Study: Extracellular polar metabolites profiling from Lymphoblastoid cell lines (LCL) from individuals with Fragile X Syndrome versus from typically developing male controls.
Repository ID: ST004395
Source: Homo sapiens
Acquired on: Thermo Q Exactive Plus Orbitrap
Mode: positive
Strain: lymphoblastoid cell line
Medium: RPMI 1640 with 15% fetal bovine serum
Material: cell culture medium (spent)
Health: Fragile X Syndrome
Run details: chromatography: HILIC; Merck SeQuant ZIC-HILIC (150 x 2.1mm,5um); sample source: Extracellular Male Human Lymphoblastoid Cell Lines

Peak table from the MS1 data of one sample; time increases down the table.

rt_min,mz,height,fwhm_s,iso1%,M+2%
1.34,194.905,4.0e4,98,-,-
1.34,135.080,2.6e4,9,-,-
1.37,156.158,3.9e4,57,-,-
1.37,569.499,3.3e4,61,-,-
1.37,876.798,3.2e4,35,-,-
1.37,164.107,3.0e4,105,-,-
1.37,526.477,2.7e4,34,-,-
1.37,126.078,2.4e4,72,-,-
1.37,175.131,2.3e4,6,-,-
1.37,223.169,2.1e4,32,-,-
1.37,107.049,2.0e4,12,-,-
1.37,492.404,2.0e4,7,-,-
1.39,206.154,9.9e4,50,-,-
1.39,121.040,3.6e4,37,-,-
1.42,71.050,2.9e4,51,-,-
1.42,198.112,2.7e4,25,-,-
1.42,215.158,2.7e4,12,-,-
1.42,133.134,2.3e4,18,-,-
1.42,227.175,2.3e4,10,-,-
1.44,237.196,3.0e5,63,16,-
1.44,140.037,2.5e4,51,-,-
1.44,137.025,2.1e4,15,-,-
1.44,371.162,2.1e4,20,-,-
1.47,188.110,2.9e4,54,-,-
1.47,448.363,2.6e4,28,-,-
1.49,710.516,2.5e4,37,-,-
1.51,150.991,3.2e4,64,-,-
1.51,240.170,2.4e4,34,-,-
1.51,176.143,2.2e4,25,-,-
1.54,100.040,4.8e4,117,-,-
1.54,145.985,3.8e4,69,-,-
1.54,184.108,3.0e4,26,-,-
1.54,149.096,3.0e4,48,-,-
1.54,168.138,2.6e4,37,-,-
1.54,206.103,2.5e4,29,-,-
1.54,184.133,2.4e4,22,-,-
1.54,241.179,2.3e4,20,-,-
1.54,200.128,2.2e4,10,-,-
1.56,163.086,2.8e4,20,-,-
1.59,904.829,3.2e4,39,-,-
1.59,902.813,2.9e4,51,-,-
1.59,158.129,2.8e4,13,-,-
1.59,170.081,2.7e4,23,-,-
1.59,231.206,2.5e4,51,-,-
1.59,155.997,2.2e4,20,-,-
1.59,211.144,2.0e4,13,-,-
1.59,178.119,2.0e4,10,-,-
1.61,130.164,3.2e4,12,-,-
1.61,286.237,2.8e4,13,-,-
1.61,186.112,2.7e4,23,-,-
1.61,187.108,2.5e4,29,-,-
1.61,82.014,2.4e4,22,-,-
1.64,133.086,2.6e4,13,-,-
1.64,226.180,2.5e4,13,-,-
1.64,226.107,2.2e4,13,-,-
1.66,74.099,4.5e4,25,-,-
1.66,105.111,3.1e4,29,-,-
1.66,185.184,2.9e4,20,-,-
1.66,170.129,2.6e4,23,-,-
1.66,296.045,2.6e4,54,-,-
1.66,113.112,2.5e4,20,-,-
1.66,115.050,2.4e4,9,-,-
1.66,168.066,2.2e4,19,-,-
1.66,148.112,2.2e4,13,-,-
1.66,160.152,2.2e4,10,-,-
1.68,124.041,4.5e4,25,-,-
1.68,182.190,4.5e4,35,-,-
1.68,198.017,3.5e4,86,-,-
1.68,186.944,2.6e4,41,-,-
1.68,127.073,2.6e4,37,-,-
1.71,188.129,3.1e4,19,-,-
1.71,138.091,3.0e4,17,-,-
1.71,344.075,2.9e4,47,-,-
1.71,306.181,2.2e4,29,-,-
1.71,185.128,2.2e4,15,-,-
1.71,199.108,2.2e4,13,-,-
1.73,174.131,3.1e4,61,-,-
1.73,162.907,2.7e4,29,-,-
1.73,132.150,2.4e4,16,-,-
1.73,171.185,2.4e4,26,-,-
1.73,312.362,2.2e4,12,-,-
1.73,878.814,2.2e4,15,-,-
1.76,178.086,2.6e4,25,-,-
1.76,168.175,2.3e4,15,-,-
1.76,135.080,2.1e4,12,-,-
1.76,365.207,2.1e4,26,-,-
1.76,388.254,2.0e4,12,-,-
1.78,141.983,3.2e4,36,-,-
1.78,155.047,2.8e4,15,-,-
1.78,187.098,2.3e4,15,-,-
1.81,144.113,3.0e4,19,-,-
1.81,198.124,2.9e4,60,-,-
1.81,86.084,2.4e4,12,-,-
1.81,227.175,2.3e4,10,-,-
1.83,114.105,3.0e4,26,-,-
1.83,225.123,2.7e4,23,-,-
1.86,486.345,1.5e5,10,30,-
1.86,492.323,1.3e5,10,27,-
1.86,371.351,1.2e5,10,28,-
1.86,388.378,5.4e4,9,-,-
1.86,805.451,3.4e4,6,-,-
1.86,130.155,3.3e4,12,-,-
1.86,154.123,3.1e4,42,-,-
1.86,196.108,2.6e4,25,-,-
1.86,121.040,2.4e4,22,-,-
1.86,160.097,2.3e4,10,-,-
1.88,475.297,1.1e5,9,38,-
1.88,531.405,5.1e4,10,-,-
1.88,174.007,2.2e4,15,-,-
1.90,406.388,5.3e4,7,-,-
1.90,517.387,4.4e4,6,-,-
1.93,629.300,6.2e4,6,-,-
1.93,422.384,5.8e4,13,-,-
1.93,392.373,3.9e4,6,-,-
1.95,663.453,2.2e5,12,56,17
1.95,702.213,1.5e5,10,58,47
1.95,776.231,1.1e5,10,65,46
1.95,680.479,9.5e4,10,49,-
1.95,364.342,7.8e4,9,-,-
1.95,850.249,6.8e4,7,79,-
1.98,371.101,3.2e5,9,29,15
1.98,309.159,2.7e5,7,22,-
1.98,279.159,2.4e5,13,-,-
1.98,223.063,2.3e5,10,-,-
1.98,355.070,2.1e5,15,32,-
1.98,628.194,1.8e5,9,58,44
1.98,190.050,1.7e5,10,-,-
1.98,297.082,1.6e5,7,-,-
1.98,133.101,1.6e5,12,-,-
1.98,554.175,1.5e5,9,46,35
1.98,463.130,1.1e5,7,-,-
1.98,445.119,9.5e4,9,-,-
1.98,281.051,8.6e4,25,-,-
1.98,248.059,8.2e4,9,-,-
1.98,167.034,8.2e4,9,-,-
1.98,190.071,7.4e4,10,-,-
1.98,337.201,7.3e4,10,-,-
1.98,408.368,7.3e4,13,-,-
1.98,352.041,7.2e4,7,-,-
1.98,299.061,6.8e4,10,-,-
1.98,556.344,6.8e4,9,-,-
1.98,407.268,6.3e4,6,-,-
1.98,121.029,5.7e4,6,-,-
1.98,71.086,4.9e4,7,-,-
1.98,189.113,4.8e4,26,-,-
1.98,226.180,4.7e4,12,-,-
1.98,625.214,4.7e4,6,-,-
1.98,113.133,4.6e4,7,-,-
1.98,466.410,4.5e4,16,-,-
1.98,378.357,3.9e4,13,-,-
2.00,529.247,3.4e5,9,27,-
2.00,484.190,3.1e5,9,30,-
2.00,585.270,2.9e5,10,36,-
2.00,399.250,1.5e5,10,-,-
2.00,420.331,1.1e5,13,-,-
2.00,431.384,1.1e5,12,-,-
2.00,452.394,7.9e4,12,-,-
2.00,409.179,7.7e4,10,-,-
2.00,834.599,5.7e4,10,-,-
2.00,496.420,5.6e4,9,-,-
2.00,452.321,5.4e4,10,-,-
2.00,576.410,5.2e4,6,-,-
2.00,308.025,4.8e4,17,-,-
2.00,448.363,4.7e4,10,-,-
2.00,516.296,4.5e4,6,-,-
2.00,540.446,4.4e4,12,-,-
2.00,547.218,3.4e4,7,-,-
2.02,287.149,3.8e5,7,-,-
2.02,760.584,2.7e5,13,52,-
2.02,449.348,1.8e5,9,-,-
2.02,332.070,1.8e5,7,-,-
2.02,546.342,1.8e5,9,38,-
2.02,810.599,1.6e5,13,57,-
2.02,348.201,1.4e5,9,-,-
2.02,322.077,1.4e5,13,-,-
2.02,163.075,1.3e5,16,-,-
2.02,782.568,1.3e5,10,46,-
2.02,808.584,1.1e5,12,56,-
2.02,299.139,1.1e5,9,-,-
2.02,758.568,1.1e5,10,-,-
2.02,532.290,1.0e5,9,-,-
2.02,468.389,8.6e4,10,-,-
2.02,482.405,8.5e4,10,-,-
2.02,784.584,8.0e4,14,-,-
2.02,584.262,7.9e4,7,-,-
2.02,786.600,7.9e4,12,57,-
2.02,382.044,7.8e4,19,-,-
2.02,512.415,7.2e4,12,-,-
2.02,544.326,6.9e4,10,-,-
2.02,560.322,6.7e4,7,-,-
2.02,806.568,6.7e4,10,-,-
2.02,556.441,6.6e4,10,-,-
2.02,836.615,6.6e4,9,-,-
2.02,114.074,5.9e4,17,-,-
2.02,448.327,5.5e4,7,-,-
2.02,488.358,5.5e4,6,-,-
2.02,526.431,5.5e4,12,-,-
2.02,510.436,4.9e4,9,-,-
2.02,208.133,3.7e4,69,-,-
2.02,519.138,3.4e4,10,-,-
2.02,147.080,3.3e4,7,-,-
2.02,314.269,3.3e4,32,-,-
2.05,171.138,1.4e5,16,-,-
2.05,460.269,1.2e5,10,-,-
2.05,505.411,1.1e5,10,-,-
2.05,438.378,8.7e4,10,-,-
2.05,424.363,8.4e4,12,-,-
2.05,369.351,8.0e4,14,-,-
2.05,732.552,8.0e4,12,-,-
2.05,562.338,7.4e4,10,-,-
2.05,105.070,7.3e4,36,-,-
2.05,380.337,6.7e4,7,-,-
2.05,762.218,6.3e4,38,-,-
2.05,358.295,5.9e4,7,-,-
2.05,526.410,5.9e4,7,-,-
2.05,388.211,5.8e4,9,-,-
2.05,734.567,5.4e4,12,-,-
2.05,297.242,4.7e4,12,-,-
2.07,360.180,1.9e5,9,-,-
2.07,466.299,8.5e4,9,-,-
2.07,415.211,8.4e4,7,-,-
2.07,788.615,8.4e4,12,-,-
2.07,564.196,6.7e4,20,-,-
2.07,388.342,6.2e4,20,-,-
2.07,315.122,5.4e4,6,-,-
2.07,185.201,5.2e4,32,-,-
2.07,638.214,5.2e4,15,-,-
2.07,256.263,5.2e4,6,-,-
2.07,76.022,4.4e4,15,-,-
2.07,382.295,4.3e4,9,-,-
2.10,703.574,3.5e5,13,48,-
2.10,432.237,2.0e5,10,21,-
2.10,228.232,1.5e5,12,-,-
2.10,387.180,1.2e5,9,-,-
2.10,701.558,1.2e5,12,-,-
2.10,360.310,5.0e4,6,-,-
2.10,415.036,4.4e4,12,-,-
2.10,420.259,4.0e4,6,-,-
2.12,687.202,2.1e5,29,48,-
2.12,109.101,7.9e4,38,-,-
2.12,269.211,5.6e4,27,-,-
2.12,400.305,4.9e4,12,-,-
2.12,137.096,4.0e4,10,-,-
2.15,183.078,3.3e5,9,-,-
2.15,833.240,2.4e5,32,-,-
2.15,228.196,2.1e5,12,-,-
2.15,520.508,2.0e5,14,52,-
2.15,332.279,1.9e5,10,-,-
2.15,98.984,1.4e5,12,-,-
2.15,315.134,1.1e5,9,-,-
2.15,300.217,8.6e4,6,-,-
2.15,212.118,7.5e4,58,-,-
2.15,140.011,7.1e4,7,-,-
2.15,155.047,6.8e4,9,-,-
2.15,606.343,5.7e4,7,-,-
2.15,398.253,4.8e4,6,-,-
2.17,174.131,1.3e5,9,-,-
2.17,309.227,1.2e5,9,-,-
2.17,192.138,1.2e5,12,-,-
2.17,376.305,8.3e4,12,-,-
2.17,101.060,8.1e4,33,-,-
2.17,400.268,5.6e4,9,-,-
2.17,422.274,4.3e4,7,-,-
2.17,251.200,4.2e4,7,-,-
2.17,125.096,3.9e4,7,-,-
2.19,464.282,3.5e5,10,29,-
2.19,760.220,3.3e5,33,44,-
2.19,240.180,2.7e5,9,-,-
2.19,500.304,1.9e5,10,-,-
2.19,379.069,1.5e5,7,-,-
2.19,219.123,1.5e5,6,-,-
2.19,482.293,1.4e5,9,-,-
2.19,393.239,9.9e4,10,-,-
2.19,153.091,5.0e4,22,-,-
2.19,356.264,4.9e4,10,-,-
2.19,214.180,4.8e4,16,-,-
2.19,167.118,4.4e4,106,-,-
2.22,291.116,3.5e5,9,-,-
2.22,714.262,3.3e5,12,40,-
2.22,832.239,3.1e5,32,-,-
2.22,189.069,2.6e5,7,-,-
2.22,352.132,2.3e5,7,-,-
2.22,190.126,2.3e5,13,-,-
2.22,373.061,2.2e5,7,-,-
2.22,691.185,2.0e5,7,-,-
2.22,546.353,1.9e5,10,20,-
2.22,517.330,1.7e5,9,-,-
2.22,142.032,1.4e5,9,-,-
2.22,295.176,1.3e5,9,-,-
2.22,95.040,1.0e5,7,-,-
2.22,426.269,1.0e5,10,-,-
2.22,95.086,9.5e4,35,-,-
2.22,300.289,9.0e4,16,-,-
2.22,165.102,8.9e4,16,-,-
2.22,550.386,8.8e4,9,-,-
2.22,236.149,6.8e4,7,-,-
2.22,552.402,5.8e4,9,-,-
2.22,211.133,4.9e4,16,-,-
2.22,342.212,4.2e4,7,-,-
2.22,416.300,4.2e4,9,-,-
2.22,520.374,3.9e4,13,-,-
2.24,494.141,3.6e5,10,27,-
2.24,422.174,2.5e5,7,19,-
2.24,184.073,2.1e5,19,-,-
2.24,251.185,2.0e5,7,-,-
2.24,342.248,1.6e5,7,-,-
2.24,906.257,1.4e5,42,-,-
2.24,325.222,1.2e5,6,-,-
2.24,908.257,9.9e4,77,71,-
2.24,544.337,9.1e4,7,-,-
2.24,208.108,9.0e4,6,-,-
2.24,97.065,7.8e4,20,-,-
2.24,121.101,5.8e4,27,-,-
2.24,211.180,5.5e4,38,-,-
2.24,115.075,5.2e4,16,-,-
2.27,288.253,3.3e5,14,-,-
2.27,258.279,2.4e5,9,-,-
2.27,352.232,2.2e5,9,-,-
2.27,510.355,2.2e5,10,-,-
2.27,834.239,2.0e5,33,62,30
2.27,316.265,1.6e5,7,-,-
2.27,608.383,1.3e5,9,-,-
2.27,480.344,1.0e5,10,-,-
2.27,87.044,8.7e4,13,-,-
2.27,204.102,6.0e4,6,-,-
2.27,163.112,5.4e4,11,-,-
2.27,188.110,4.0e4,22,-,-
2.29,281.195,2.5e5,7,-,-
2.29,518.320,2.5e5,9,41,-
2.29,353.047,1.9e5,7,-,-
2.29,564.358,1.9e5,9,-,-
2.29,494.323,1.7e5,10,-,-
2.29,123.081,1.5e5,20,-,-
2.29,334.295,1.1e5,7,-,-
2.29,482.360,1.0e5,7,-,-
2.29,583.254,9.9e4,7,-,-
2.29,372.259,8.2e4,13,-,-
2.29,107.061,6.5e4,155,-,-
2.31,230.248,3.1e5,10,-,-
2.31,520.332,3.1e5,9,21,-
2.31,91.054,2.7e5,9,-,-
2.31,328.233,2.6e5,9,-,-
2.31,77.281,2.5e5,9,-,-
2.31,347.082,2.4e5,7,-,-
2.31,311.205,1.9e5,7,-,-
2.31,237.169,1.7e5,9,-,-
2.31,177.102,1.7e5,9,-,-
2.31,482.323,1.4e5,11,-,-
2.31,274.274,1.0e5,13,-,-
2.31,91.052,9.7e4,10,-,-
2.31,371.326,8.8e4,11,-,-
2.31,606.368,8.6e4,9,-,-
2.31,257.128,8.5e4,17,-,-
2.31,113.030,7.2e4,7,-,-
2.31,213.159,6.8e4,10,-,-
2.31,183.101,5.2e4,7,-,-
2.31,163.133,4.9e4,41,-,-
2.34,332.138,1.8e5,7,-,-
2.34,354.184,1.2e5,6,-,-
2.34,617.245,1.2e5,6,-,-
2.34,907.259,1.1e5,61,-,-
2.34,136.076,1.0e5,20,-,-
2.34,198.185,9.9e4,7,-,-
2.34,628.381,7.8e4,9,-,-
2.34,584.356,7.7e4,12,-,-
2.34,650.394,7.5e4,9,-,-
2.34,306.091,7.2e4,10,-,-
2.34,540.329,6.9e4,13,-,-
2.34,289.162,6.1e4,7,-,-
2.34,196.133,5.8e4,6,-,-
2.34,229.191,4.3e4,6,-,-
2.36,333.144,2.9e5,7,-,-
2.36,353.090,2.2e5,10,-,-
2.36,450.321,1.7e5,9,-,-
2.36,468.307,1.5e5,9,-,-
2.36,289.248,1.4e5,6,-,-
2.36,585.269,1.2e5,9,-,-
2.36,321.090,9.7e4,6,-,-
2.36,272.106,7.5e4,11,-,-
2.36,358.243,7.4e4,6,-,-
2.36,562.342,7.0e4,6,-,-
2.36,727.397,6.8e4,9,-,-
2.36,584.260,6.5e4,10,-,-
2.36,132.981,4.5e4,23,-,-
2.36,289.256,4.4e4,11,-,-
2.39,432.310,3.2e5,7,29,-
2.39,343.295,3.1e5,9,24,-
2.39,414.299,3.0e5,9,29,-
2.39,314.217,1.9e5,10,-,-
2.39,297.190,1.7e5,7,-,-
2.39,304.248,1.6e5,10,-,-
2.39,371.227,1.3e5,6,-,-
2.39,308.114,1.1e5,14,-,-
2.39,211.144,1.0e5,7,-,-
2.39,231.149,7.6e4,20,-,-
2.41,533.325,1.6e5,6,-,-
2.41,318.227,1.3e5,10,-,-
2.41,169.133,1.1e5,135,-,-
2.41,403.425,8.4e4,10,-,-
2.41,393.209,8.3e4,7,-,-
